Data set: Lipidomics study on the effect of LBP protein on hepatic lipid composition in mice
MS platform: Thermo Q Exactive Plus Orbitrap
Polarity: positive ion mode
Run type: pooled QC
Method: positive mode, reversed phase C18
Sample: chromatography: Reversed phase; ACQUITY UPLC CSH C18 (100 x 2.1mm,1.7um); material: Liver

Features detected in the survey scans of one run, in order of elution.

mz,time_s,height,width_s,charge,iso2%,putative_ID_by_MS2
218.1900,990,6.3e7,7,2,-,
942.8527,990,4.6e7,7,1,-,
956.8682,990,4.4e7,7,1,30,
218.4407,990,4.0e7,7,-,-,
218.1968,990,3.4e7,7,2,-,
1727.5118,990,2.7e7,5,1,109,
218.4475,990,2.2e7,7,-,-,
855.7478,991,2.3e7,5,1,27,C55H98O6 [M+H]+
599.5060,991,1.9e7,6,1,-,
1754.5321,991,1.2e7,4,-,-,
269.2274,992,1.3e7,8,-,-,
230.6936,993,3.2e7,5,-,-,
910.7884,993,2.6e7,12,1,-,TG 55:6; C58H100O6 [M+NH4]+
992.8682,993,2.5e7,4,1,-,
230.9444,993,2.1e7,5,-,-,
922.7889,994,2.7e9,5,1,-,
896.7738,994,3.8e8,5,1,-,TG 54:6; C57H98O6 [M+NH4]+
948.8047,994,3.7e8,6,1,-,
1424.3940,994,3.2e7,4,1,-,
927.7446,994,1.9e7,6,1,-,
1006.8844,994,1.8e7,4,1,-,
932.8460,994,1.6e7,5,1,28,
230.7010,994,1.4e7,4,-,-,
808.7428,996,1.5e7,4,-,-,
834.7578,997,1.4e8,6,1,18,TG 49:2; C52H96O6 [M+NH4]+
975.8240,997,2.6e7,10,-,-,
860.7734,998,8.3e8,4,1,19,TG 51:3; C54H98O6 [M+NH4]+
944.8653,998,1.6e7,6,-,-,
930.8493,998,1.4e7,6,1,-,
886.7889,999,3.9e8,5,1,22,TG 53:4; C56H100O6 [M+NH4]+
950.8196,999,3.9e8,9,1,28,
929.7592,999,3.4e7,8,1,21,C59H102NaO6+
924.8042,1000,2.3e9,6,1,25,TG 56:6; C59H102O6 [M+NH4]+
231.1976,1000,2.6e7,6,2,-,
994.8838,1000,2.6e7,6,1,30,
1008.9002,1000,1.9e7,6,1,27,
231.4483,1000,1.8e7,6,-,-,
231.2050,1000,1.3e7,6,2,-,
898.7889,1001,3.7e9,5,1,-,
224.6938,1001,4.6e7,5,-,-,
968.8679,1001,3.6e7,5,1,-,
982.8835,1001,3.0e7,4,1,-,
224.9445,1001,2.9e7,5,-,-,
881.7622,1001,1.3e7,5,1,-,
903.7439,1002,3.5e7,7,1,-,
912.8041,1002,3.3e7,8,1,-,TG 55:5; C58H102O6 [M+NH4]+
224.7009,1002,2.1e7,5,-,-,
224.9515,1002,1.3e7,5,-,-,
976.8353,1003,4.4e7,9,1,22,TG 60:8; C63H106O6 [M+NH4]+
1499.4151,1003,2.8e7,5,1,101,
936.8043,1003,2.2e7,7,1,-,TG 57:7; C60H102O6 [M+NH4]+
1498.4136,1003,1.6e7,5,-,-,
848.7734,1005,4.5e9,6,1,18,TG 50:2; C53H98O6 [M+NH4]+
822.7577,1005,5.1e8,4,1,19,TG 48:1; C51H96O6 [M+NH4]+
577.5212,1005,4.9e7,11,1,-,
212.1899,1005,4.9e7,4,2,-,
549.4897,1005,4.9e7,3,-,-,C35H65O4+
918.8515,1005,4.0e7,4,1,-,
1679.5127,1005,3.0e7,3,1,82,
212.1964,1005,2.9e7,3,-,-,
212.4407,1005,2.9e7,4,-,-,
932.8667,1005,2.8e7,5,1,-,
603.5374,1005,2.6e7,7,1,-,C39H72O5 [M+H-H2O]+
853.7293,1005,2.1e7,3,-,-,
212.4471,1005,1.7e7,4,-,-,
575.5055,1006,7.3e7,8,1,-,
1705.5276,1006,3.0e7,5,1,77,
796.7433,1006,2.4e7,4,-,-,TG 46:0; C49H94O6 [M+NH4]+
875.7114,1007,1.6e7,7,-,-,
880.7458,1007,1.4e7,9,-,-,
874.7889,1008,6.4e9,7,1,20,
601.5219,1008,5.0e7,7,1,-,C39H70O5 [M+H-H2O]+
218.7007,1008,3.9e7,8,2,-,
218.9514,1008,2.4e7,8,-,-,
858.7659,1008,1.6e7,6,1,-,
301.5475,1008,1.4e7,6,-,-,
218.6939,1009,7.6e7,7,2,-,
958.8841,1009,6.3e7,6,1,18,
944.8669,1009,5.6e7,7,1,-,
218.9446,1009,4.7e7,7,-,-,
1731.5433,1009,3.4e7,7,1,93,
857.7650,1009,1.7e7,6,-,-,
879.7451,1011,2.2e7,9,-,-,
1757.5565,1011,2.0e7,5,1,77,
883.7760,1011,1.6e7,5,1,25,
900.8042,1012,3.0e9,7,1,21,
225.1977,1012,4.3e7,5,2,-,
225.4485,1012,2.7e7,5,-,-,
905.7591,1012,2.2e7,5,-,-,
976.8358,1012,4.2e7,4,1,-,TG 60:8; C63H106O6 [M+NH4]+
970.8846,1012,3.6e7,5,1,-,
984.9001,1012,3.2e7,5,1,26,
912.8050,1012,2.9e7,5,1,-,TG 55:5; C58H102O6 [M+NH4]+
225.2048,1012,1.6e7,8,-,-,
950.8200,1012,2.1e8,4,1,-,
906.7635,1012,1.7e7,5,-,-,
1573.4335,1014,2.8e7,4,1,93,
1572.4343,1014,1.5e7,4,-,-,
926.8197,1015,2.1e9,10,1,22,TG 56:5; C59H104O6 [M+NH4]+
996.8988,1015,2.3e7,6,1,-,
1010.9162,1015,1.8e7,9,1,35,
231.7089,1015,1.3e7,5,2,-,
862.7889,1016,1.3e9,5,1,20,TG 51:2; C54H100O6 [M+NH4]+
836.7733,1016,1.8e8,4,1,18,TG 49:1; C52H98O6 [M+NH4]+
931.7760,1016,2.9e7,8,1,26,C59H104O6 [M+Na]+
231.7015,1016,2.2e7,11,2,-,
932.8660,1016,2.0e7,6,1,-,
563.5055,1016,1.6e7,4,-,-,C36H68O5 [M+H-H2O]+
231.9523,1016,1.5e7,9,-,-,
215.6940,1016,1.4e7,5,-,-,
589.5213,1016,1.3e7,5,1,-,
810.7582,1016,1.3e7,5,1,-,
867.7449,1016,1.3e7,5,1,-,
888.8045,1017,9.0e8,6,1,22,TG 53:3; C56H102O6 [M+NH4]+
914.8203,1018,1.4e8,7,1,28,TG 55:4; C58H104O6 [M+NH4]+
893.7593,1018,1.4e7,5,1,-,C56H102NaO6+
952.8355,1019,4.6e8,8,1,27,TG 58:6; C61H106O6 [M+NH4]+
978.8521,1019,7.5e7,6,1,30,TG 60:7; C63H108O6 [M+NH4]+
886.8620,1019,3.7e7,5,1,-,
369.3528,1019,2.8e7,4,1,-,
912.8762,1019,1.4e7,5,1,-,
860.8461,1020,5.7e7,4,1,-,
842.8354,1020,2.2e7,4,-,-,
940.8353,1020,1.8e7,5,1,36,
269.2273,1020,1.4e7,4,-,-,
946.8817,1022,6.1e7,9,1,26,
881.7587,1022,2.0e7,11,1,-,
603.5371,1022,9.0e7,8,1,11,C39H72O5 [M+H-H2O]+
960.8981,1022,5.5e7,8,1,24,
219.4482,1022,4.1e7,8,-,-,
219.2043,1022,4.1e7,7,2,-,
219.4550,1022,2.6e7,7,-,-,
1761.5893,1022,2.3e7,11,1,78,
876.8041,1023,6.1e9,7,1,20,TG 52:2; C55H102O6 [M+NH4]+
577.5209,1023,1.3e8,7,1,9,C37H69O4+
1735.5732,1023,7.1e7,6,1,82,
850.7883,1025,1.0e9,6,1,18,
219.1974,1025,6.5e7,8,2,-,
1709.5567,1025,3.2e7,6,1,77,
934.8839,1025,1.4e7,6,1,-,
551.5051,1026,1.5e7,9,-,-,
902.8191,1027,2.3e9,11,1,22,TG 54:3; C57H104O6 [M+NH4]+
824.7726,1027,1.8e8,8,1,19,
225.7012,1027,2.5e7,11,2,-,
986.9142,1027,1.9e7,11,1,29,
225.9520,1027,1.7e7,11,-,-,
225.7083,1027,1.4e7,11,-,-,
972.8967,1028,1.9e7,7,1,-,
907.7759,1028,1.4e7,6,1,-,
928.8349,1029,8.2e8,6,1,24,TG 56:4; C59H106O6 [M+NH4]+
1721.4708,1029,1.5e7,4,1,109,
952.8358,1030,4.6e7,5,1,-,TG 58:6; C61H106O6 [M+NH4]+
978.8506,1030,3.0e7,4,1,-,TG 60:7; C63H108O6 [M+NH4]+
933.7897,1030,1.7e7,4,1,-,
980.8668,1031,4.9e7,9,1,29,TG 60:6; C63H110O6 [M+NH4]+
890.8198,1032,1.3e9,5,1,21,TG 53:2; C56H104O6 [M+NH4]+
916.8354,1032,2.9e8,5,1,28,TG 55:3; C58H106O6 [M+NH4]+
954.8511,1032,2.1e8,9,1,-,TG 58:5; C61H108O6 [M+NH4]+
591.5372,1032,2.1e7,5,1,-,
222.7016,1032,1.7e7,5,2,-,
864.8046,1033,4.7e8,5,1,19,TG 51:1; C54H102O6 [M+NH4]+
942.8514,1033,2.8e7,7,1,-,C60H112NO6+
895.7754,1033,2.5e7,5,1,23,
838.7889,1034,9.4e7,5,1,20,TG 49:0; C52H100O6 [M+NH4]+
860.8102,1034,1.5e7,5,1,-,C55H106NO5+
898.7868,1034,1.3e7,10,-,-,
874.7890,1035,9.6e7,11,1,-,
900.8042,1035,2.9e7,10,1,-,
848.7726,1035,2.7e7,11,1,-,TG 50:2; C53H98O6 [M+NH4]+
872.7739,1035,1.7e7,10,-,-,
888.8779,1036,3.2e7,5,1,-,
886.8255,1036,1.3e7,5,1,-,C57H104O5 [M+NH4]+
369.3528,1037,1.1e8,4,1,-,C27H45+
909.7909,1037,2.9e7,6,1,-,
935.8063,1037,2.5e7,4,1,-,
959.8834,1037,1.4e7,5,-,-,
870.8676,1037,1.3e7,4,-,-,
930.8511,1038,1.6e9,5,1,25,
974.9149,1038,4.4e7,5,1,21,
988.9303,1038,4.1e7,5,1,21,
631.5689,1038,3.7e7,5,1,11,C41H75O4+
1000.9311,1038,2.3e7,4,1,-,
1014.9468,1038,2.1e7,4,1,-,
232.7091,1038,1.7e7,5,2,-,
904.8359,1039,3.7e9,5,1,22,TG 54:2; C57H106O6 [M+NH4]+
956.8663,1039,7.7e7,12,1,-,TG 58:4; C61H110O6 [M+NH4]+
226.2053,1039,4.0e7,5,2,-,
226.2124,1039,2.5e7,5,2,-,
226.4559,1039,2.4e7,6,-,-,
603.5377,1039,2.2e7,6,1,-,C39H71O4+
226.4632,1039,1.6e7,5,-,-,
878.8200,1040,2.4e9,5,1,20,TG 52:1; C55H104O6 [M+NH4]+
605.5532,1040,6.8e7,4,1,10,C39H73O4+
577.5211,1040,5.3e7,5,1,-,C37H69O4+
219.7014,1040,2.4e7,5,2,-,
219.9523,1040,1.6e7,5,-,-,
219.7083,1040,1.5e7,5,-,-,
579.5369,1041,6.4e7,6,1,11,
1739.6059,1041,3.2e7,5,1,89,
551.5056,1041,2.8e7,6,1,-,
